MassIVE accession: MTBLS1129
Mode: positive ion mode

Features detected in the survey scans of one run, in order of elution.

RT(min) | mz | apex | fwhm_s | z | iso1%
2.57 | 126.994 | 3.6e3 | 3 | - | -
2.57 | 637.308 | 3.3e3 | 3 | 3 | 83
2.57 | 464.843 | 2.8e3 | 2 | - | -
2.57 | 653.324 | 1.9e4 | 2 | 1 | 31
2.57 | 346.140 | 9.6e3 | 2 | 2 | 32
2.57 | 547.758 | 6.5e3 | 2 | 2 | 60
2.57 | 231.098 | 4.4e3 | 2 | 3 | 35
2.58 | 372.218 | 7.6e3 | 4 | - | -
2.58 | 463.907 | 4.3e3 | 2 | 3 | 76
2.58 | 532.653 | 3.2e3 | 1 | 3 | 88
2.58 | 378.158 | 3.0e3 | 2 | 3 | 60
2.58 | 526.296 | 8.4e3 | 2 | - | -
2.58 | 526.043 | 6.8e3 | 2 | 2 | 82
2.58 | 358.198 | 5.4e3 | 2 | - | -
2.59 | 472.289 | 1.3e4 | 3 | 2 | 51
2.59 | 494.274 | 3.4e3 | 4 | - | -
2.59 | 459.988 | 4.9e3 | 2 | - | -
2.59 | 460.239 | 4.3e3 | 2 | - | -
2.59 | 583.277 | 3.6e3 | 2 | - | -
2.59 | 372.719 | 3.2e3 | 4 | - | -
2.59 | 628.821 | 2.9e3 | 2 | 2 | 114
2.60 | 627.825 | 7.3e3 | 2 | 3 | 75
2.60 | 572.300 | 3.1e3 | 3 | 3 | 86
2.60 | 924.877 | 1.6e4 | 2 | - | -
2.60 | 661.343 | 1.5e4 | 3 | - | -
2.60 | 924.472 | 1.4e4 | 3 | - | -
2.60 | 791.905 | 1.2e4 | 3 | 3 | 144
2.60 | 792.414 | 1.2e4 | 3 | - | -
2.60 | 578.803 | 7.9e3 | 2 | - | -
2.60 | 627.995 | 6.6e3 | 2 | 3 | 61
2.60 | 666.340 | 6.4e3 | 2 | - | -
2.60 | 924.276 | 6.0e3 | 3 | - | -
2.60 | 932.267 | 5.9e3 | 2 | - | -
2.60 | 666.193 | 5.9e3 | 2 | - | -
2.60 | 932.063 | 5.0e3 | 2 | - | -
2.60 | 666.054 | 4.9e3 | 2 | - | -
2.60 | 538.432 | 4.8e3 | 1 | - | -
2.60 | 538.283 | 4.3e3 | 3 | - | -
2.60 | 753.391 | 3.9e3 | 2 | - | -
2.60 | 627.668 | 3.8e3 | 2 | - | -
2.60 | 776.727 | 3.4e3 | 3 | 1 | 78
2.60 | 774.399 | 3.4e3 | 2 | - | -
2.60 | 715.937 | 2.9e3 | 2 | - | -
2.60 | 718.926 | 2.8e3 | 2 | - | -
2.60 | 753.595 | 2.8e3 | 2 | - | -
2.61 | 924.674 | 2.0e4 | 2 | 1 | 8
2.61 | 678.928 | 2.0e4 | 2 | - | -
2.61 | 770.398 | 1.9e4 | 2 | 1 | 60
2.61 | 621.448 | 1.8e4 | 2 | - | -
2.61 | 709.652 | 1.8e4 | 2 | - | -
2.61 | 792.076 | 1.8e4 | 2 | - | -
2.61 | 679.355 | 1.7e4 | 2 | - | -
2.61 | 710.506 | 1.5e4 | 2 | - | -
2.61 | 924.479 | 1.4e4 | 3 | - | -
2.61 | 661.349 | 1.4e4 | 3 | - | -
2.61 | 621.195 | 1.4e4 | 2 | 2 | 76
2.61 | 791.913 | 1.3e4 | 2 | 3 | 126
2.61 | 621.571 | 1.3e4 | 2 | - | -
2.61 | 827.757 | 1.3e4 | 2 | 1 | 71
2.61 | 670.922 | 1.3e4 | 2 | - | -
2.61 | 777.057 | 1.3e4 | 2 | - | -
2.61 | 671.070 | 1.3e4 | 3 | - | -
2.61 | 792.406 | 1.2e4 | 2 | - | -
2.61 | 925.078 | 1.2e4 | 2 | - | -
2.61 | 993.706 | 1.2e4 | 2 | - | -
2.61 | 782.575 | 1.1e4 | 2 | - | -
2.61 | 993.502 | 1.1e4 | 2 | - | -
2.61 | 578.056 | 1.1e4 | 2 | - | -
2.61 | 679.495 | 1.0e4 | 2 | - | -
2.61 | 834.416 | 1.0e4 | 2 | 3 | 82
2.61 | 594.310 | 9.3e3 | 2 | - | -
2.61 | 671.209 | 8.7e3 | 2 | - | -
2.61 | 776.888 | 8.5e3 | 3 | 3 | 115
2.61 | 594.435 | 8.4e3 | 2 | - | -
2.61 | 594.186 | 8.3e3 | 2 | 2 | 53
2.61 | 993.903 | 8.0e3 | 2 | - | -
2.61 | 782.407 | 8.0e3 | 2 | 3 | 105
2.61 | 993.301 | 7.8e3 | 3 | 1 | 34
2.61 | 594.564 | 7.1e3 | 2 | - | -
2.61 | 678.779 | 7.0e3 | 2 | - | -
2.61 | 715.645 | 6.7e3 | 2 | - | -
2.61 | 782.906 | 6.6e3 | 2 | - | -
2.61 | 452.729 | 6.5e3 | 3 | 2 | 54
2.61 | 715.499 | 6.3e3 | 3 | - | -
2.61 | 925.282 | 6.3e3 | 2 | - | -
2.61 | 715.354 | 6.2e3 | 2 | - | -
2.61 | 587.311 | 5.7e3 | 2 | - | -
2.61 | 587.183 | 5.4e3 | 2 | - | -
2.61 | 950.490 | 5.4e3 | 2 | - | -
2.61 | 932.466 | 5.3e3 | 3 | - | -
2.61 | 621.072 | 5.3e3 | 3 | - | -
2.61 | 950.282 | 5.3e3 | 2 | - | -
2.61 | 994.106 | 5.3e3 | 2 | - | -
2.61 | 621.822 | 5.1e3 | 2 | - | -
2.61 | 666.479 | 5.0e3 | 2 | - | -
2.61 | 791.740 | 4.9e3 | 2 | - | -
2.61 | 715.212 | 4.7e3 | 2 | - | -
2.61 | 792.742 | 4.6e3 | 2 | - | -
2.61 | 715.793 | 4.0e3 | 1 | - | -
2.61 | 333.180 | 4.0e3 | 2 | 2 | 42
2.61 | 932.666 | 3.8e3 | 2 | - | -
2.61 | 711.939 | 3.5e3 | 2 | - | -
2.61 | 578.933 | 3.4e3 | 3 | - | -
2.61 | 938.886 | 3.3e3 | 2 | - | -
2.61 | 798.400 | 3.3e3 | 2 | - | -
2.61 | 831.918 | 3.2e3 | 2 | - | -
2.61 | 993.103 | 3.1e3 | 2 | - | -
2.61 | 798.571 | 3.0e3 | 2 | - | -
2.61 | 695.069 | 3.0e3 | 2 | - | -
2.61 | 684.348 | 3.0e3 | 2 | - | -
2.61 | 783.389 | 3.0e3 | 2 | - | -
2.61 | 594.062 | 2.8e3 | 2 | - | -
2.61 | 621.319 | 1.8e4 | 2 | - | -
2.61 | 448.188 | 1.6e4 | 2 | 3 | 61
2.61 | 642.479 | 7.6e3 | 2 | - | -
2.61 | 749.393 | 7.3e3 | 2 | - | -
2.61 | 777.389 | 7.2e3 | 3 | - | -
2.61 | 642.623 | 7.2e3 | 2 | - | -
2.61 | 834.250 | 6.8e3 | 2 | 3 | 125
2.61 | 679.644 | 5.4e3 | 3 | - | -
2.61 | 671.773 | 5.3e3 | 2 | 2 | 56
2.61 | 671.350 | 5.2e3 | 2 | - | -
2.61 | 587.055 | 5.1e3 | 2 | - | -
2.61 | 642.766 | 4.8e3 | 2 | - | -
2.61 | 562.422 | 4.3e3 | 2 | - | -
2.61 | 711.794 | 4.3e3 | 2 | - | -
2.61 | 712.081 | 3.9e3 | 3 | - | -
2.61 | 670.639 | 3.8e3 | 2 | - | -
2.61 | 460.837 | 3.7e3 | 2 | - | -
2.61 | 562.294 | 3.7e3 | 2 | - | -
2.61 | 642.913 | 3.1e3 | 2 | - | -
2.61 | 950.688 | 3.0e3 | 2 | - | -
2.61 | 749.889 | 2.9e3 | 2 | - | -
2.61 | 840.738 | 2.8e3 | 2 | - | -
2.61 | 788.896 | 2.8e3 | 2 | - | -
2.62 | 373.218 | 7.9e3 | 3 | 2 | 44
2.62 | 409.214 | 6.4e3 | 4 | - | -
2.62 | 749.224 | 5.3e3 | 2 | - | -
2.62 | 818.417 | 3.1e3 | 2 | 3 | 119
2.62 | 573.756 | 3.0e3 | 2 | - | -
2.62 | 495.287 | 2.8e3 | 2 | - | -
2.62 | 392.189 | 1.1e4 | 2 | 2 | 43
2.62 | 373.213 | 9.6e3 | 3 | 2 | 36
2.62 | 261.795 | 5.7e3 | 2 | - | -
2.62 | 384.204 | 4.9e3 | 2 | 2 | 51
2.62 | 395.196 | 3.5e3 | 1 | - | -
2.62 | 520.306 | 3.3e3 | 2 | - | -
2.62 | 701.937 | 3.1e3 | 2 | - | -
2.63 | 442.591 | 7.6e3 | 2 | 3 | 69
2.63 | 570.553 | 7.0e3 | 2 | 2 | 101
2.63 | 574.499 | 5.6e3 | 2 | - | -
2.63 | 574.294 | 3.8e3 | 2 | - | -
2.63 | 270.168 | 3.3e3 | 3 | - | -
2.63 | 520.708 | 3.2e3 | 2 | - | -
2.63 | 574.893 | 2.9e3 | 2 | - | -
2.63 | 456.648 | 1.3e4 | 2 | - | -
2.63 | 457.049 | 1.1e4 | 2 | - | -
2.63 | 570.808 | 9.4e3 | 2 | - | -
2.63 | 574.696 | 4.4e3 | 2 | - | -
2.63 | 520.504 | 4.2e3 | 2 | - | -
2.63 | 646.480 | 3.7e3 | 3 | - | -
2.63 | 177.138 | 3.0e3 | 5 | - | -
2.64 | 456.850 | 1.5e4 | 2 | - | -
2.64 | 733.843 | 1.3e4 | 2 | 2 | 75
2.64 | 502.214 | 1.0e4 | 2 | 3 | 72
2.64 | 677.351 | 7.0e3 | 3 | - | -
2.64 | 790.242 | 6.4e3 | 2 | - | -
2.64 | 752.821 | 4.9e3 | 2 | 2 | 73
2.64 | 646.770 | 4.8e3 | 2 | - | -
2.64 | 566.052 | 4.7e3 | 2 | - | -
2.64 | 790.072 | 4.7e3 | 2 | 3 | 126
2.64 | 593.186 | 4.6e3 | 2 | - | -
2.64 | 565.927 | 4.5e3 | 2 | - | -
2.64 | 592.811 | 4.1e3 | 2 | 2 | 62
2.64 | 754.230 | 4.0e3 | 3 | - | -
2.64 | 744.836 | 3.7e3 | 2 | - | -
2.64 | 646.914 | 3.7e3 | 2 | - | -
2.64 | 320.124 | 3.6e3 | 2 | - | -
2.64 | 754.064 | 3.5e3 | 2 | 3 | 109
2.64 | 566.178 | 3.4e3 | 2 | - | -
2.64 | 677.926 | 3.3e3 | 3 | - | -
2.64 | 565.800 | 3.0e3 | 2 | - | -
2.64 | 476.240 | 2.9e3 | 3 | - | -
2.64 | 677.212 | 2.9e3 | 2 | - | -
2.64 | 677.639 | 7.9e3 | 2 | - | -
2.64 | 677.780 | 5.8e3 | 3 | - | -
2.64 | 592.936 | 5.1e3 | 2 | - | -
2.64 | 457.251 | 4.8e3 | 2 | - | -
2.64 | 790.577 | 4.2e3 | 2 | - | -
2.65 | 190.089 | 6.4e3 | 2 | - | -
2.65 | 510.912 | 6.2e3 | 1 | 3 | 75
2.65 | 390.804 | 5.4e3 | 2 | - | -
2.65 | 494.774 | 5.1e3 | 3 | - | -
2.65 | 646.628 | 4.4e3 | 3 | - | -
2.65 | 390.602 | 4.4e3 | 2 | - | -
2.65 | 391.003 | 3.6e3 | 2 | - | -
2.65 | 147.035 | 3.1e3 | 18 | - | -
2.65 | 488.002 | 2.9e3 | 2 | - | -
2.65 | 523.562 | 2.8e3 | 2 | - | -
2.65 | 507.596 | 7.2e3 | 2 | 3 | 97
2.65 | 366.900 | 4.0e3 | 2 | - | -
2.65 | 765.867 | 3.2e3 | 2 | - | -
2.65 | 617.711 | 2.7e3 | 2 | - | -
2.66 | 371.225 | 1.1e4 | 2 | - | -
2.66 | 495.261 | 6.9e3 | 3 | - | -
2.66 | 494.922 | 4.2e3 | 2 | 2 | 87
2.67 | 593.906 | 1.9e4 | 2 | - | -
2.67 | 594.106 | 1.7e4 | 2 | - | -
2.67 | 593.707 | 1.3e4 | 2 | - | -
2.67 | 594.306 | 1.1e4 | 2 | - | -
2.67 | 742.130 | 7.7e3 | 2 | 2 | 55
2.67 | 741.879 | 5.2e3 | 2 | 2 | 122
2.67 | 594.508 | 5.2e3 | 2 | - | -
2.67 | 494.016 | 5.1e3 | 3 | 2 | 78
2.67 | 601.494 | 3.9e3 | 2 | - | -
2.67 | 458.253 | 3.5e3 | 3 | 2 | 67
2.67 | 519.769 | 3.3e3 | 2 | - | -
2.67 | 362.236 | 2.9e3 | 3 | - | -
2.67 | 593.524 | 2.8e3 | 3 | - | -
2.67 | 694.356 | 2.7e3 | 2 | - | -
2.67 | 694.013 | 2.7e3 | 2 | - | -
2.67 | 494.266 | 7.3e3 | 3 | - | -
2.67 | 495.093 | 6.2e3 | 2 | 3 | 58
2.67 | 118.122 | 4.1e3 | 4 | - | -
2.67 | 658.353 | 3.3e3 | 2 | 3 | 92
2.67 | 638.298 | 3.1e3 | 3 | 3 | 93
2.68 | 699.354 | 1.2e4 | 2 | 2 | 42
2.68 | 699.102 | 9.9e3 | 2 | 2 | 96
2.68 | 494.274 | 5.7e3 | 3 | - | -
2.68 | 667.094 | 5.6e3 | 2 | - | -
2.68 | 585.140 | 4.2e3 | 2 | - | -
2.68 | 667.339 | 4.1e3 | 3 | - | -
2.68 | 706.080 | 2.7e3 | 2 | - | -
2.68 | 687.317 | 4.3e3 | 2 | - | -
2.68 | 701.967 | 4.2e3 | 2 | - | -
2.68 | 666.837 | 4.1e3 | 2 | 2 | 102
2.68 | 584.973 | 4.1e3 | 3 | 3 | 72
2.68 | 702.164 | 2.9e3 | 2 | - | -
2.69 | 417.450 | 6.8e3 | 2 | 2 | 60
2.69 | 577.350 | 5.1e3 | 2 | 2 | 66
2.69 | 814.915 | 4.6e3 | 2 | 2 | 101
2.69 | 377.145 | 4.5e3 | 2 | - | -
2.69 | 336.195 | 3.4e3 | 2 | - | -
2.69 | 605.309 | 1.2e4 | 2 | 2 | 58
2.69 | 328.158 | 1.1e4 | 2 | 2 | 30
2.69 | 215.125 | 1.0e4 | 4 | - | -
2.69 | 627.295 | 6.7e3 | 2 | - | -
2.69 | 450.502 | 6.7e3 | 3 | - | -
2.69 | 417.703 | 6.3e3 | 2 | - | -
2.69 | 219.111 | 5.5e3 | 2 | - | -
2.69 | 556.264 | 5.3e3 | 2 | 3 | 68
2.69 | 616.300 | 5.0e3 | 2 | 2 | 65
2.69 | 477.612 | 4.5e3 | 2 | 3 | 87
2.69 | 450.756 | 3.7e3 | 3 | - | -
2.69 | 306.146 | 3.4e3 | 2 | - | -
2.69 | 537.613 | 3.0e3 | 2 | 3 | 75
2.69 | 600.326 | 2.8e3 | 2 | - | -
2.69 | 663.525 | 2.7e3 | 2 | 3 | 104
2.70 | 218.974 | 3.7e3 | 18 | - | -
2.70 | 778.631 | 1.8e4 | 2 | - | -
2.70 | 246.170 | 1.3e4 | 2 | - | -
2.70 | 541.281 | 9.4e3 | 2 | 2 | 54
2.70 | 787.116 | 8.5e3 | 2 | 2 | 135
2.70 | 830.802 | 4.4e3 | 3 | - | -
2.70 | 330.201 | 4.0e3 | 3 | - | -
2.70 | 796.854 | 3.7e3 | 2 | 2 | 60
2.70 | 792.983 | 3.7e3 | 2 | 1 | 59
2.70 | 450.747 | 2.9e3 | 3 | - | -
2.70 | 688.537 | 2.8e3 | 2 | - | -
2.71 | 759.575 | 2.1e4 | 3 | - | -
2.71 | 948.961 | 1.7e4 | 2 | - | -
2.71 | 766.561 | 1.7e4 | 2 | - | -
2.71 | 766.359 | 1.4e4 | 2 | 1 | 17
2.71 | 787.368 | 1.4e4 | 2 | 2 | 50
2.71 | 947.959 | 1.2e4 | 2 | - | -
2.71 | 506.625 | 1.0e4 | 2 | 3 | 76
2.71 | 147.091 | 9.6e3 | 4 | 1 | 13
2.71 | 766.961 | 8.7e3 | 3 | - | -
2.71 | 830.401 | 8.4e3 | 3 | - | -
2.71 | 393.757 | 8.2e3 | 2 | 2 | 37
2.71 | 630.100 | 8.2e3 | 2 | - | -
2.71 | 759.768 | 8.2e3 | 3 | - | -
2.71 | 830.598 | 7.8e3 | 3 | - | -
2.71 | 957.948 | 7.7e3 | 2 | - | -
2.71 | 793.382 | 6.8e3 | 3 | - | -
2.71 | 830.200 | 6.7e3 | 2 | 1 | 25
2.71 | 793.181 | 5.9e3 | 2 | - | -
2.71 | 957.697 | 5.5e3 | 2 | 2 | 110
2.71 | 830.791 | 5.1e3 | 3 | - | -
2.71 | 629.897 | 4.9e3 | 2 | - | -
2.71 | 767.161 | 4.8e3 | 2 | - | -
2.71 | 774.150 | 4.5e3 | 2 | - | -
2.71 | 958.450 | 4.4e3 | 3 | - | -
2.71 | 630.501 | 4.4e3 | 2 | - | -
2.71 | 763.361 | 4.3e3 | 2 | - | -
2.71 | 688.343 | 3.8e3 | 2 | - | -
2.71 | 773.954 | 3.7e3 | 2 | - | -
2.71 | 830.997 | 3.3e3 | 2 | - | -
2.71 | 953.956 | 3.3e3 | 2 | - | -
2.71 | 783.375 | 3.0e3 | 2 | - | -
2.71 | 770.421 | 2.9e3 | 2 | - | -
2.71 | 766.766 | 1.3e4 | 3 | - | -
2.71 | 793.581 | 6.7e3 | 2 | - | -
2.71 | 638.968 | 4.2e3 | 3 | - | -
2.71 | 493.783 | 3.8e3 | 2 | - | -
2.71 | 774.350 | 3.6e3 | 3 | - | -
2.71 | 991.472 | 3.3e3 | 3 | - | -
2.71 | 763.562 | 3.1e3 | 3 | - | -
2.71 | 763.164 | 3.1e3 | 2 | - | -
2.71 | 755.566 | 2.9e3 | 3 | - | -
2.71 | 915.440 | 2.8e3 | 1 | - | -
2.72 | 583.703 | 4.3e3 | 3 | - | -
2.72 | 793.790 | 3.8e3 | 3 | - | -
2.72 | 755.366 | 3.3e3 | 3 | - | -
2.72 | 749.374 | 1.1e4 | 2 | 2 | 46
2.72 | 640.324 | 1.1e4 | 3 | 2 | 67
2.72 | 749.120 | 6.5e3 | 2 | 2 | 129
2.72 | 486.582 | 4.8e3 | 2 | - | -
2.72 | 662.307 | 4.7e3 | 3 | 2 | 66
2.72 | 573.300 | 3.8e3 | 2 | 2 | 64
2.72 | 583.897 | 3.8e3 | 2 | - | -
2.72 | 583.498 | 3.4e3 | 2 | - | -
2.72 | 465.921 | 3.3e3 | 2 | 3 | 71
2.72 | 651.315 | 3.1e3 | 3 | 2 | 72
2.72 | 486.414 | 2.9e3 | 2 | 3 | 124
2.73 | 516.307 | 2.1e4 | 2 | 2 | 50
2.73 | 511.759 | 8.6e3 | 2 | - | -
2.73 | 511.508 | 7.0e3 | 2 | 2 | 75
2.73 | 681.673 | 4.6e3 | 2 | 3 | 100
2.73 | 517.259 | 4.2e3 | 3 | 2 | 51
2.73 | 535.283 | 4.1e3 | 2 | 2 | 65
2.73 | 357.190 | 3.5e3 | 2 | 3 | 52
2.73 | 320.723 | 3.3e3 | 2 | - | -
2.73 | 457.787 | 2.7e3 | 2 | - | -
2.73 | 737.389 | 7.5e3 | 2 | 2 | 81
2.73 | 506.268 | 5.8e3 | 4 | 2 | 51
2.73 | 504.580 | 5.2e3 | 3 | 3 | 83
2.73 | 578.800 | 3.5e3 | 2 | 2 | 76
2.73 | 403.205 | 3.3e3 | 1 | 2 | 48
2.74 | 491.932 | 2.1e4 | 2 | 3 | 77
2.74 | 394.872 | 6.8e3 | 2 | 3 | 55
2.74 | 622.797 | 6.5e3 | 2 | 2 | 74
2.74 | 353.877 | 2.7e3 | 2 | - | -
2.74 | 478.237 | 1.9e4 | 2 | 2 | 61
2.74 | 478.486 | 1.8e4 | 3 | - | -
2.74 | 413.883 | 9.8e3 | 2 | 3 | 58
2.74 | 478.988 | 4.6e3 | 2 | - | -
2.74 | 620.315 | 3.5e3 | 2 | - | -
2.74 | 540.777 | 3.1e3 | 2 | - | -
2.74 | 600.872 | 3.1e3 | 2 | - | -
2.74 | 530.307 | 2.9e3 | 3 | 2 | 67
2.74 | 620.826 | 2.9e3 | 2 | - | -
2.75 | 538.528 | 1.5e4 | 3 | 2 | 99
2.75 | 400.583 | 1.3e4 | 2 | 3 | 63
2.75 | 637.312 | 7.0e3 | 3 | 3 | 114
2.75 | 431.428 | 4.6e3 | 2 | - | -
2.75 | 456.684 | 3.2e3 | 2 | 2 | 51
2.75 | 437.235 | 2.1e4 | 2 | 1 | 20
2.75 | 538.785 | 2.0e4 | 2 | - | -
2.75 | 539.285 | 6.6e3 | 2 | - | -
2.75 | 431.229 | 6.2e3 | 2 | - | -
2.75 | 431.027 | 5.7e3 | 2 | - | -
2.75 | 717.697 | 4.3e3 | 2 | 3 | 96
2.75 | 548.280 | 3.3e3 | 3 | - | -
2.76 | 599.388 | 2.1e4 | 2 | 1 | 35
2.76 | 463.163 | 1.2e4 | 2 | 1 | 18
2.76 | 300.199 | 1.0e4 | 3 | 2 | 31
2.76 | 415.253 | 6.2e3 | 2 | - | -
2.76 | 263.138 | 5.4e3 | 2 | - | -
2.76 | 694.866 | 2.8e3 | 2 | 2 | 76
2.76 | 378.164 | 2.8e3 | 3 | - | -
2.76 | 255.942 | 1.1e4 | 4 | - | -
2.76 | 343.539 | 5.2e3 | 3 | 3 | 63
2.76 | 688.771 | 4.9e3 | 2 | 2 | 63
2.76 | 360.236 | 3.5e3 | 3 | - | -
2.76 | 384.874 | 2.9e3 | 2 | - | -
2.76 | 669.795 | 2.8e3 | 1 | 2 | 75
2.77 | 343.128 | 6.7e3 | 2 | - | -
2.77 | 580.087 | 3.2e3 | 2 | 2 | 39
2.77 | 773.111 | 3.0e3 | 2 | - | -
2.78 | 397.226 | 1.6e4 | 2 | 2 | 46
2.78 | 492.450 | 5.9e3 | 2 | - | -
2.78 | 492.848 | 5.0e3 | 3 | - | -
2.78 | 456.235 | 4.3e3 | 3 | 2 | 56
2.78 | 615.313 | 4.1e3 | 1 | 2 | 86
2.78 | 456.486 | 3.9e3 | 2 | - | -
2.78 | 356.685 | 3.4e3 | 2 | - | -
2.78 | 507.936 | 2.8e3 | 2 | 3 | 87
2.78 | 493.053 | 2.8e3 | 2 | - | -
2.78 | 416.201 | 2.7e3 | 2 | - | -
2.78 | 583.648 | 2.7e3 | 2 | 3 | 66
2.78 | 248.223 | 1.0e4 | 2 | 1 | 16
2.78 | 492.649 | 9.4e3 | 2 | - | -
2.78 | 395.194 | 6.3e3 | 2 | - | -
2.78 | 615.560 | 5.2e3 | 2 | - | -
2.78 | 583.300 | 3.6e3 | 3 | - | -
2.79 | 442.925 | 9.8e3 | 2 | - | -
2.79 | 663.887 | 4.7e3 | 2 | 2 | 71
2.79 | 441.787 | 3.2e3 | 2 | 2 | 53
2.79 | 882.565 | 2.9e3 | 2 | - | -
